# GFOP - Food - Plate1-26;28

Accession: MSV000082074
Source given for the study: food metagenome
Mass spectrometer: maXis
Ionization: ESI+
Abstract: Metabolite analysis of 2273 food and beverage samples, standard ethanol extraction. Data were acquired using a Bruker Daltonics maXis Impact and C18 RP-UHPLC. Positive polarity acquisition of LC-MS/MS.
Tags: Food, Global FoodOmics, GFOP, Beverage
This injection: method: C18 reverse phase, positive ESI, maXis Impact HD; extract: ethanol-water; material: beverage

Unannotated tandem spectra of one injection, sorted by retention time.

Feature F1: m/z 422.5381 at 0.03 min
131.0002 86
149.0116 100
167.0193 24
317.4922 30
328.4984 18
376.5126 32

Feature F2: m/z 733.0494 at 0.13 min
131.0021 28
149.0113 31
167.0261 6
377.0165 47
386.0092 9
602.0215 17
622.0275 100
623.0322 12
644.0078 32

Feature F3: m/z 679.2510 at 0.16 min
337.1035 53
338.1083 11
339.1109 2
365.0601 2
365.1349 100
366.1385 22
367.1429 4
622.0225 4

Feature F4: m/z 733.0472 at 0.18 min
131.0034 27
149.0126 39
167.0216 17
377.0171 43
386.0239 14
397.0298 10
602.0347 8
622.0303 100
623.0281 23
643.9442 6
644.0118 29

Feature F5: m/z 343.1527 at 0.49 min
85.0298 16
91.0517 10
97.0278 26
99.0437 8
105.0346 59
109.0262 9
115.0411 13
117.0535 28
120.0789 25
127.0380 62
130.0642 14
143.0845 7
144.0800 7
145.0498 40
162.0930 11
163.0747 100
164.0829 10
171.0784 11
198.0911 17
278.1039 37
296.1131 8
306.0983 27

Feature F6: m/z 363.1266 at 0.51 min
86.0980 4
105.0346 21
106.0386 5
127.0392 4
163.0743 23
164.0779 11
185.0386 4
200.0569 3
203.0533 15
231.0809 6
281.1530 3
303.0694 5
363.1253 100

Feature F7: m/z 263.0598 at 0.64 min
91.0042 10
100.0100 10
105.0027 19
114.0075 100
117.0029 10
123.0127 8
126.0069 28
128.0235 25
130.9999 11
140.0047 61
142.0018 7
146.9961 8
149.0099 13
154.0198 30
158.9952 10
168.0187 20
172.9760 11
177.0076 13
182.0336 26
190.9854 21
208.9974 25
237.0279 11

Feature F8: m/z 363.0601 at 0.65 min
105.0330 34
106.0375 11
126.9703 9
128.9875 10
144.9801 9
155.0024 14
157.0101 10
158.9952 50
163.0748 36
173.0114 35
175.0270 21
177.0077 100
185.0405 34
191.0217 44
193.0407 18
195.0180 24
201.0080 30
203.0527 41
209.0318 32
219.0166 68
237.0279 73
255.0368 18

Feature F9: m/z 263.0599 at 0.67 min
91.0053 10
100.0108 14
100.9911 8
105.0024 21
114.0076 100
117.0028 11
123.0123 7
126.0075 27
128.0229 19
140.0045 57
149.0091 12
154.0198 33
158.9966 10
168.0177 15
172.9755 11
177.0101 10
182.0332 16
190.9867 18
208.9973 22
219.0172 9
227.0081 8
237.0275 8

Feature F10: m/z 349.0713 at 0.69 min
149.0026 10
151.0553 4
152.9986 2
161.0397 2
177.0334 16
185.0421 100
186.0452 7
187.0459 3
200.9971 2
203.0491 6
205.0292 11
205.0645 4
223.0379 3
229.0269 3
257.0598 4

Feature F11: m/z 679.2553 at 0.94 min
243.0971 3
337.1039 49
338.1036 15
365.1375 100
366.1392 19
367.1409 5
622.0276 8

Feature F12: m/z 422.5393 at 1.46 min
131.0019 100
149.0097 60
167.0231 33
298.4887 25
317.5004 34

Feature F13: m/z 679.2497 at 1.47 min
243.0960 3
337.1060 45
338.1113 10
339.1129 3
365.1357 100
366.1382 25
367.0688 3
367.1371 5
622.0334 9

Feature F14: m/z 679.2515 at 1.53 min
337.1056 50
338.1073 10
339.1064 2
365.1373 100
366.1379 26
367.0737 3
622.0284 5

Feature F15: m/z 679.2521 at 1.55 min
337.1066 44
338.1107 14
365.1361 100
366.1397 25
367.0702 3
367.1402 4
622.0295 9

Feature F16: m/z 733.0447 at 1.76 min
131.0022 37
149.0123 40
167.0220 33
377.0176 48
622.0278 100
623.0242 20
641.5036 12
644.0114 68
645.0099 13

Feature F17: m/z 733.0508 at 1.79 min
130.9999 21
149.0111 43
167.0238 14
377.0133 48
602.0284 16
622.0263 100
623.0308 9
644.0074 45
645.0136 9

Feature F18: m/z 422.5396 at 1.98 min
131.0019 100
149.0141 69
297.4846 27
308.4911 34
317.4917 24
376.5116 43

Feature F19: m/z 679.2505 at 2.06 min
337.1048 60
338.1078 9
365.1356 100
366.1028 3
366.1409 31
367.1435 5
622.0267 6

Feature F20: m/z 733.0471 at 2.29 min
115.0378 11
131.0029 27
149.0096 41
167.0218 21
377.0170 32
506.1499 9
622.0306 100
623.0435 8
644.0093 77
645.0103 18

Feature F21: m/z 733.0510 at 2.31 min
115.0361 10
131.0031 22
149.0121 17
223.0474 7
377.0154 37
386.0133 9
602.0341 10
622.0276 100
623.0282 11
644.0108 48

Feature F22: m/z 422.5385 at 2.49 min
86.0981 21
98.9756 21
131.0007 100
149.0104 59
150.0594 31
167.0243 29
207.0824 21
393.9723 20

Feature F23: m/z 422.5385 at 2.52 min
131.0024 100
149.0121 73
162.9764 29
167.0235 60

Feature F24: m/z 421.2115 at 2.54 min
86.0963 30
131.0011 100
149.0126 93
150.0583 39
167.0242 32
413.9749 30

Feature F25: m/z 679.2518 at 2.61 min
337.1049 57
338.1076 13
365.1360 100
366.1393 16
367.1504 5
622.0268 3

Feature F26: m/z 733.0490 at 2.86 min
131.0021 26
149.0120 42
377.0179 42
602.0209 10
622.0272 100
623.0278 9
624.0420 9
640.9982 12
644.0118 61

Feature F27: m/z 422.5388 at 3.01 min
98.9761 31
131.0023 86
149.0114 100
167.0250 61
393.9704 27

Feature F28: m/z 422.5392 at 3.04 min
120.0803 34
130.9997 68
149.0130 100
167.0248 44
180.9920 28

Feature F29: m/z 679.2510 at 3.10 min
337.1056 49
338.1096 8
365.0684 2
365.1362 100
366.1413 27
367.1329 2
622.0275 2

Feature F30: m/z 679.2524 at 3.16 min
337.1041 59
338.1072 12
365.1363 100
366.1380 19
622.0338 2

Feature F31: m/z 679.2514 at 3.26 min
337.1041 62
338.1082 13
365.1369 100
366.1416 28
367.1356 4

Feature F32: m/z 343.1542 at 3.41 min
86.0982 5
105.0339 100
106.0354 6
120.0791 12
129.1039 14
130.1061 6
143.0910 13
143.1183 9
163.0745 83
164.0802 12
186.1232 13
187.1454 6
202.1080 10
243.1488 6

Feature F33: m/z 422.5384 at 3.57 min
112.9895 19
116.9877 15
131.0014 100
149.0130 89
167.0227 22
180.9914 17
233.0890 16

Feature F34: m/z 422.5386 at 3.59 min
86.0990 11
112.9934 12
131.0022 85
149.0125 100
167.0238 20
393.9762 14

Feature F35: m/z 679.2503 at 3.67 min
166.0907 2
185.1650 10
213.1619 6
230.0779 4
301.1147 8
327.2013 3
337.0464 2
337.1053 46
338.1094 12
365.0388 2
365.1359 100
366.1386 23
367.1426 4
400.1829 2
414.2002 4
442.2284 4
466.1969 2
513.2650 4

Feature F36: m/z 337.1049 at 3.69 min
86.0979 4
120.0814 6
131.0013 16
149.0091 16
151.0064 12
167.0223 8
169.0161 14
262.9985 6
337.1043 100

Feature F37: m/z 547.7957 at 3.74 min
86.0965 6
233.0803 18
337.1050 100
338.1083 21
339.1126 10

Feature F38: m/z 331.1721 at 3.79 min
105.0341 36
149.0587 100
150.0629 13
177.0049 2
215.0227 2
285.0604 2
331.1715 29

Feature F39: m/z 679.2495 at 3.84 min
337.1043 56
338.1068 12
365.1351 100
366.1390 28
367.1443 5
622.0272 4

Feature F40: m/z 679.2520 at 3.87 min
337.1054 47
338.1075 10
365.1358 100
366.1396 23
367.1456 4
622.0303 3

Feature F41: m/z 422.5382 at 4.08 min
112.9912 12
131.0009 100
149.0128 90
149.0573 9
153.0006 11
167.0245 38
331.9575 18
393.9752 14
413.9751 13

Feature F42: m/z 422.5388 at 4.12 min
100.9894 12
112.9910 12
131.0009 82
149.0131 100
152.9991 17
167.0217 25
266.9237 12
373.9646 13
377.0150 12

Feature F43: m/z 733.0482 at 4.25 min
131.0025 28
149.0103 38
167.0210 9
377.0161 45
602.0315 8
622.0273 100
623.0300 9
644.0111 49

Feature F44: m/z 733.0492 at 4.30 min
131.0029 18
149.0114 24
167.0202 9
377.0165 49
386.0217 21
397.0352 9
602.0096 9
622.0311 100
623.0300 16
644.0131 47

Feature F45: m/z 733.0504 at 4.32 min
131.0027 35
149.0127 33
167.0208 11
377.0178 58
540.0059 7
602.0223 17
622.0283 100
623.0302 9
644.0075 40

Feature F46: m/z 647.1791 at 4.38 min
149.0621 4
333.0626 37
334.0675 5
335.0604 2
337.1042 100
338.1075 12

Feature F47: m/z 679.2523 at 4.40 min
337.1048 52
338.1076 10
365.1357 100
366.1396 20
366.2362 4
367.2417 2

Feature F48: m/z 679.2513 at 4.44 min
337.1044 52
338.1082 10
365.1363 100
366.1404 23
367.1422 4
622.0323 3

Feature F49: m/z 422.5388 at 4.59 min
98.9738 13
112.9906 18
131.0017 82
149.0116 100
152.9995 14
167.0232 37
180.9925 10
306.9970 10
393.9611 10

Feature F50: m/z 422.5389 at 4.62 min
98.9757 19
131.0003 66
149.0137 100
167.0215 39
180.9873 15
267.9385 9
393.9724 10
413.9760 10

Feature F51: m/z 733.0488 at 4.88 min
131.0011 31
149.0110 23
167.0237 16
377.0186 43
386.0178 10
602.0383 10
622.0267 77
623.0344 19
644.0149 100

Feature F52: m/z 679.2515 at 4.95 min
337.1046 44
338.1082 11
365.1367 100
366.1392 16
367.1429 3
622.0366 3

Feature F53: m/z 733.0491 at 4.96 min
131.0023 17
149.0117 50
167.0237 19
377.0186 37
386.0170 20
602.0203 22
622.0266 100
623.0203 10
644.0087 50
698.0024 9

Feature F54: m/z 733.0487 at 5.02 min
131.0003 20
149.0119 40
167.0222 11
377.0208 25
622.0278 100
623.0464 18
644.0059 36

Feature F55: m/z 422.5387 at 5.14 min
131.0013 75
149.0123 100
150.0148 11
162.9857 9
167.0226 40
297.9915 19
351.9666 9
393.9731 11
413.9751 12

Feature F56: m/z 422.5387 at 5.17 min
98.9763 11
112.9907 24
131.0018 100
149.0123 88
167.0213 52
297.9877 17
317.9958 11
393.9751 21
413.9849 21

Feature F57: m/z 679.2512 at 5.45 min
337.1053 50
338.1079 10
365.1356 100
366.1398 17
367.1409 4

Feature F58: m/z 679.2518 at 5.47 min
337.1041 49
338.1067 9
365.1361 100
366.1400 18
367.1423 4

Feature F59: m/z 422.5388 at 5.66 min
112.9912 10
131.0022 100
149.0124 85
167.0214 50
180.9953 11
244.9243 11
288.9385 10
331.9634 10
333.9535 13
373.9686 12
393.9757 10

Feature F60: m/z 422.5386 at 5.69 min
100.9915 11
112.9926 22
119.0028 13
131.0010 65
149.0110 100
167.0233 42
180.9850 15
204.9819 12
223.0517 12
245.9418 13

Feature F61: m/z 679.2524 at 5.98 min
337.1047 61
338.1074 11
339.1096 3
365.1358 100
366.1385 28
367.1432 3
622.0289 3

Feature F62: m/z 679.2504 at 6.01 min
337.1049 55
338.1085 12
365.1359 100
366.1384 19
367.1516 2
622.0245 2

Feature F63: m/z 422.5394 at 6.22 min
112.9929 19
131.0015 97
149.0126 100
167.0229 37
333.9504 11
373.9613 12
377.0134 10
393.9653 13
413.9751 13
